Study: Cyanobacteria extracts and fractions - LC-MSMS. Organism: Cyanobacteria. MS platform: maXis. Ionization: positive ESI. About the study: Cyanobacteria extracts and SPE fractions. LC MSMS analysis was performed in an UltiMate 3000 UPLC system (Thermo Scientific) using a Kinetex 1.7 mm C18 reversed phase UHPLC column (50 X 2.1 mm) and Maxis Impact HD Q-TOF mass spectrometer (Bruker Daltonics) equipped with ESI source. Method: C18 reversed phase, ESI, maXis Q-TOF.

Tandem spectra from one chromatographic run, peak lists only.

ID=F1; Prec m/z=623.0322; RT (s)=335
# m/z	intensità
623.031	100.0
540.004	83.7
477.984	28.8
558.015	24.9
475.989	17.1
393.963	14.8
455.984	13.1
413.972	11.0
331.944	9.4
415.966	9.1

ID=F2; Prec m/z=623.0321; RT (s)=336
# m/z	intensità
623.032	100.0
540.004	87.8
477.986	33.2
558.015	29.0
393.963	20.1
475.989	19.4
455.983	13.3
413.970	11.9
415.967	11.5
541.005	9.6

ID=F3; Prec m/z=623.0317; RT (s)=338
# m/z	intensità
623.032	100.0
540.004	82.7
477.985	32.5
558.015	30.0
393.964	20.4
475.989	19.1
455.982	15.8
415.967	12.1
413.970	11.4
541.007	9.7

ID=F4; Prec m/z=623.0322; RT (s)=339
# m/z	intensità
623.032	100.0
540.004	84.7
477.985	37.0
558.015	31.2
475.989	22.4
393.963	18.5
455.983	15.7
415.966	12.5
413.971	11.5
331.943	10.1

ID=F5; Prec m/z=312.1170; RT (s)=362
# m/z	intensità
250.096	100.0
249.087	27.3
236.090	12.7
264.092	11.9
235.068	10.8
243.086	10.8
223.106	8.8
228.070	8.2
230.871	7.3
310.308	7.2

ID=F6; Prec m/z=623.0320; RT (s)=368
# m/z	intensità
623.032	100.0
540.004	87.8
477.986	33.7
558.015	28.5
393.962	21.5
475.989	20.3
455.982	18.1
413.970	13.6
331.944	12.3
415.966	11.5

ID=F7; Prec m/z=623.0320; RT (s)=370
# m/z	intensità
623.032	100.0
540.004	82.8
477.986	32.5
558.016	26.0
393.963	18.8
475.989	18.5
455.984	16.3
413.970	13.0
415.966	11.7
541.006	10.3

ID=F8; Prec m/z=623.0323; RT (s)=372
# m/z	intensità
623.032	100.0
540.004	85.7
477.984	34.9
558.015	27.3
475.989	19.3
393.963	18.5
455.982	16.5
415.966	13.3
541.006	10.5
413.970	10.4

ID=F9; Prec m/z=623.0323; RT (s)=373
# m/z	intensità
623.032	100.0
540.004	92.6
477.985	35.6
558.015	29.8
475.989	18.8
393.964	17.6
455.984	15.2
541.007	12.3
415.966	11.6
413.970	11.3

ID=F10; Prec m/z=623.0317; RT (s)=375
# m/z	intensità
623.032	100.0
540.004	85.0
477.986	34.3
558.014	27.8
475.990	20.0
393.963	17.1
455.983	16.0
541.008	11.9
413.971	11.6
415.966	10.2

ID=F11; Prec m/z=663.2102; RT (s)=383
# m/z	intensità
576.200	100.0
516.212	90.8
663.210	78.7
517.216	33.2
542.191	31.0
577.203	30.3
532.210	22.1
515.203	21.1
543.198	21.0
531.199	19.9

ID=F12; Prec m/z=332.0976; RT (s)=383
# m/z	intensità
255.070	100.0
241.070	57.3
242.080	13.2
256.068	11.8
225.052	11.3
234.060	11.1
248.061	11.1
233.070	10.0
227.070	8.5
219.077	8.5

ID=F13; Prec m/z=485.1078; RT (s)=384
# m/z	intensità
485.107	100.0
483.297	1.7
226.930	1.6
161.006	1.5

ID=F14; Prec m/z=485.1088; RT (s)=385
# m/z	intensità
485.108	100.0
252.030	0.7
228.872	0.7
220.926	0.5

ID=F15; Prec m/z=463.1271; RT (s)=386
# m/z	intensità
299.050	100.0
225.026	93.5
223.047	60.9
300.050	33.0
281.039	32.9
207.015	19.7
226.027	18.0
301.048	15.6
224.048	15.4
284.998	13.0

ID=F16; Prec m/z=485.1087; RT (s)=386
# m/z	intensità
485.108	100.0
225.047	1.6
227.026	1.1
301.060	1.0
301.141	0.9
312.875	0.7

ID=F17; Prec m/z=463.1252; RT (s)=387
# m/z	intensità
299.049	100.0
225.026	91.8
223.048	67.7
281.038	40.5
300.050	33.1
226.026	19.6
207.014	18.4
284.999	17.6
301.048	15.4
282.038	14.1

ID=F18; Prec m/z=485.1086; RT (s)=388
# m/z	intensità
485.108	100.0
188.899	5.7
196.884	4.6
288.908	4.4
158.936	4.0

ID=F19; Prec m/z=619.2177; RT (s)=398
# m/z	intensità
540.003	100.0
477.985	40.1
558.015	34.4
532.208	30.3
619.218	30.3
472.221	26.7
475.989	20.3
393.963	19.5
455.982	17.7
413.971	13.3

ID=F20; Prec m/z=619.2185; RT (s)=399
# m/z	intensità
532.208	100.0
472.221	92.0
540.004	91.6
619.218	82.6
533.211	39.2
477.986	36.3
473.224	34.3
498.200	32.9
558.014	32.4
497.193	22.1

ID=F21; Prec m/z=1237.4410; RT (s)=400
# m/z	intensità
619.220	100.0
621.233	56.0
620.221	35.1
622.236	17.4
532.212	3.4
623.234	2.7
472.221	2.4
533.215	2.4

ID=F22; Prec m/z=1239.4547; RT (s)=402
# m/z	intensità
619.219	100.0
621.232	56.7
620.223	40.9
622.237	28.3
532.215	8.9
623.243	6.4
534.232	5.3
619.131	3.2
535.249	3.1
499.205	2.7

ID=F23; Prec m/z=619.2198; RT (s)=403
# m/z	intensità
540.004	100.0
477.985	38.5
558.014	34.2
475.990	20.0
455.982	19.2
532.207	18.6
393.963	17.5
472.221	16.1
415.967	15.3
619.221	15.3

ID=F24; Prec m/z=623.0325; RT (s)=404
# m/z	intensità
623.032	100.0
540.004	86.6
477.986	33.2
558.016	29.0
393.964	19.3
475.989	18.7
455.983	15.9
413.970	13.0
415.965	10.8
331.945	9.8

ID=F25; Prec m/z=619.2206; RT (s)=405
# m/z	intensità
540.004	100.0
477.985	36.3
558.014	32.3
475.988	20.8
393.963	16.3
455.983	14.9
415.966	13.0
413.972	11.4
532.207	10.8
472.221	10.4

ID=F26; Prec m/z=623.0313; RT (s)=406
# m/z	intensità
623.031	100.0
540.004	84.9
558.015	28.6
477.985	28.4
393.962	21.4
475.991	19.7
455.982	15.4
415.965	11.5
413.970	11.4
331.945	10.4

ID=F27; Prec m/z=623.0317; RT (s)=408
# m/z	intensità
623.032	100.0
540.004	84.2
477.985	34.3
558.016	29.2
393.964	21.2
475.990	18.4
455.982	17.4
415.967	12.5
413.970	11.4
541.007	11.0

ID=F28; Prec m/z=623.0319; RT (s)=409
# m/z	intensità
623.032	100.0
540.004	89.4
477.985	36.1
558.015	26.3
393.963	20.3
475.989	20.1
455.982	20.1
413.970	14.0
415.967	11.9
331.943	9.5

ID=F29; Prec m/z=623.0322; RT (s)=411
# m/z	intensità
623.031	100.0
540.004	98.5
477.985	38.3
558.015	32.1
475.990	22.4
393.963	18.8
455.983	18.7
413.972	14.6
415.967	12.6
331.942	11.9

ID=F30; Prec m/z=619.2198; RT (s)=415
# m/z	intensità
540.004	100.0
477.985	39.4
558.016	32.1
475.988	22.0
393.963	20.1
455.983	17.8
413.969	14.5
415.967	11.2
331.944	10.6
541.006	9.4

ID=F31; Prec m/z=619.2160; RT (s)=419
# m/z	intensità
540.004	100.0
477.985	37.0
558.014	30.4
475.990	21.1
393.963	18.8
455.983	18.6
415.965	13.5
413.970	11.6
331.944	9.6
541.008	8.9

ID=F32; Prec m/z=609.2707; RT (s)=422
# m/z	intensità
609.270	100.0
550.256	37.4
551.262	11.7
200.934	9.2
477.226	5.3
565.284	4.6
533.259	2.8
536.236	2.4
463.202	2.0
549.247	1.9

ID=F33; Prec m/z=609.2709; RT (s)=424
# m/z	intensità
609.269	100.0
550.258	35.2
200.933	23.0
564.151	18.0
551.263	17.3
582.162	11.0
565.173	9.6
566.153	7.9
80.919	7.6
535.225	7.6

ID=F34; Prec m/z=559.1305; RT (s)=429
# m/z	intensità
559.130	100.0
90.949	1.5
184.865	1.4
388.295	1.2
223.047	1.2

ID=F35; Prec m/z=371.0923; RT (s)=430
# m/z	intensità
284.997	100.0
266.985	64.2
299.048	24.3
73.016	21.1
267.989	18.6
268.967	15.3
303.007	15.3
285.999	14.1
286.995	13.8
355.058	12.6

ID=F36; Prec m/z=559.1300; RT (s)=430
# m/z	intensità
559.130	100.0
357.060	0.7
223.045	0.5

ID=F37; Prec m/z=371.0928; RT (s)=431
# m/z	intensità
284.997	100.0
266.986	49.3
299.050	39.3
268.965	28.8
267.987	17.4
73.015	17.0
285.997	16.1
286.994	14.0
281.039	12.2
269.968	10.9

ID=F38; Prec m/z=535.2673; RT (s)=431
# m/z	intensità
535.268	100.0
355.060	56.1
284.996	36.5
223.047	34.2
299.048	26.3
225.027	25.0
356.062	18.4
266.985	17.7
371.093	11.7
507.269	9.3

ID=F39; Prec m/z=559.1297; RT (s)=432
# m/z	intensità
559.130	100.0
473.230	1.6
471.212	1.5
226.932	1.0
225.046	0.9
158.940	0.9
557.254	0.9
184.870	0.9
443.218	0.9
497.188	0.8

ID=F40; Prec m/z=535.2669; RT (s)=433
# m/z	intensità
535.266	100.0
355.058	21.6
284.992	12.1
299.048	12.0
223.046	11.3
225.025	9.9
356.062	9.5
508.286	5.3
447.213	5.3
506.232	4.3

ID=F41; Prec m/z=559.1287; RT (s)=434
# m/z	intensità
559.130	100.0
499.211	8.8
473.230	7.9
90.946	5.8
445.232	3.4
474.236	2.8
500.219	2.7
471.207	2.4
128.930	2.3
222.872	2.1

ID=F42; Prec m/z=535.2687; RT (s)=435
# m/z	intensità
535.268	100.0
507.273	16.9
225.026	15.3
355.060	9.5
299.051	9.4
262.908	7.7
447.216	7.4
284.992	6.2
356.064	6.2
435.257	6.0

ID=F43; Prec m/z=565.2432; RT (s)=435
# m/z	intensità
565.244	100.0
503.241	24.0
521.252	17.3
522.256	9.0
504.243	8.4
537.248	7.7
493.250	7.2
492.214	5.0
452.217	3.7
420.223	3.4

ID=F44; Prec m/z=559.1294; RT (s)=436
# m/z	intensità
559.130	100.0
184.873	8.4
499.199	5.6
128.929	5.2
90.948	4.7
216.905	4.3
270.897	4.0
140.044	3.9
338.913	3.7
356.941	3.6

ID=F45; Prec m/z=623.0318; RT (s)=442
# m/z	intensità
623.031	100.0
540.004	97.8
477.985	35.0
558.015	30.2
475.988	22.0
393.963	20.9
455.982	16.3
541.007	11.5
331.944	11.4
413.970	11.1

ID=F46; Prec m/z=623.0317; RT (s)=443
# m/z	intensità
623.032	100.0
540.004	81.9
477.985	30.4
558.014	27.7
475.989	17.7
393.963	17.3
455.983	16.8
415.966	13.1
413.972	12.5
541.008	10.8

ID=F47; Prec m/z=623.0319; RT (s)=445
# m/z	intensità
623.031	100.0
540.004	91.2
477.986	33.6
558.016	27.6
455.983	19.9
393.963	17.7
475.991	17.5
413.971	14.1
331.944	11.2
415.966	10.8

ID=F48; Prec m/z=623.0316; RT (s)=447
# m/z	intensità
623.032	100.0
540.004	92.9
477.986	35.9
558.015	28.6
475.989	20.7
393.963	17.9
455.982	16.3
415.967	11.5
413.970	11.4
541.005	10.5

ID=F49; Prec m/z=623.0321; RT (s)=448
# m/z	intensità
623.032	100.0
540.004	85.4
477.986	30.9
558.014	29.1
475.989	20.4
455.983	18.0
393.964	18.0
413.971	14.2
415.966	12.1
541.007	11.0

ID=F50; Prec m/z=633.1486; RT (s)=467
# m/z	intensità
633.148	100.0
184.868	4.2
158.939	3.1
507.675	2.7
356.062	2.5
226.936	2.4
357.058	2.4
346.780	2.3
414.777	2.0
80.917	1.9

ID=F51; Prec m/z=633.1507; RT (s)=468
# m/z	intensità
633.150	100.0
357.063	2.0
184.872	1.7
226.860	1.7
225.044	1.6
294.849	1.4
299.048	1.0
356.060	1.0
300.050	0.9
149.020	0.8

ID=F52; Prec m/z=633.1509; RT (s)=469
# m/z	intensità
633.150	100.0
357.060	1.5
356.062	0.9
184.870	0.8
287.002	0.7
301.055	0.6
225.041	0.6

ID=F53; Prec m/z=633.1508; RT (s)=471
# m/z	intensità
633.150	100.0
184.868	9.7
346.778	6.2
357.060	4.3
160.997	4.2
598.888	2.7
347.780	2.7
158.941	2.5
362.750	2.5
295.855	2.4

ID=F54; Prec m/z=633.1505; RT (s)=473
# m/z	intensità
633.152	100.0
184.869	15.1
284.797	8.8
226.860	6.5
294.851	6.5
226.933	5.6
174.928	4.9
346.780	4.6
631.375	4.1
500.221	4.0

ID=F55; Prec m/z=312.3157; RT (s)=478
# m/z	intensità
312.315	100.0
88.046	11.3
184.871	10.1
268.283	10.1
218.849	6.6
225.027	6.0
97.036	5.5
209.096	4.7
133.076	4.7
185.863	4.4

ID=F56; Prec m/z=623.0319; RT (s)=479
# m/z	intensità
623.033	100.0
540.004	77.9
477.985	31.0
558.014	25.2
393.963	18.9
455.982	17.3
475.989	16.3
413.970	10.7
415.966	10.4
541.008	9.7

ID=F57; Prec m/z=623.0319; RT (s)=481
# m/z	intensità
623.032	100.0
540.004	85.7
477.986	28.9
558.016	25.2
393.963	19.0
475.989	16.0
455.983	14.0
415.965	12.2
541.006	10.0
413.969	9.8

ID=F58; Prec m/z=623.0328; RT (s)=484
# m/z	intensità
623.032	100.0
540.003	79.5
477.985	27.0
558.015	24.5
393.964	15.8
475.991	15.8
455.983	13.5
415.965	11.3
413.972	9.6
541.005	9.6

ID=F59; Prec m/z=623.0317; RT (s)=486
# m/z	intensità
623.032	100.0
540.004	95.5
477.985	34.4
558.015	32.6
475.989	23.5
455.983	21.5
393.963	20.6
413.970	14.0
415.965	12.9
331.943	11.9

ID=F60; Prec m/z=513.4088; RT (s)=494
# m/z	intensità
513.410	100.0
184.869	10.9
284.793	4.1
283.249	4.0
90.948	2.9
285.810	2.7
162.880	2.7
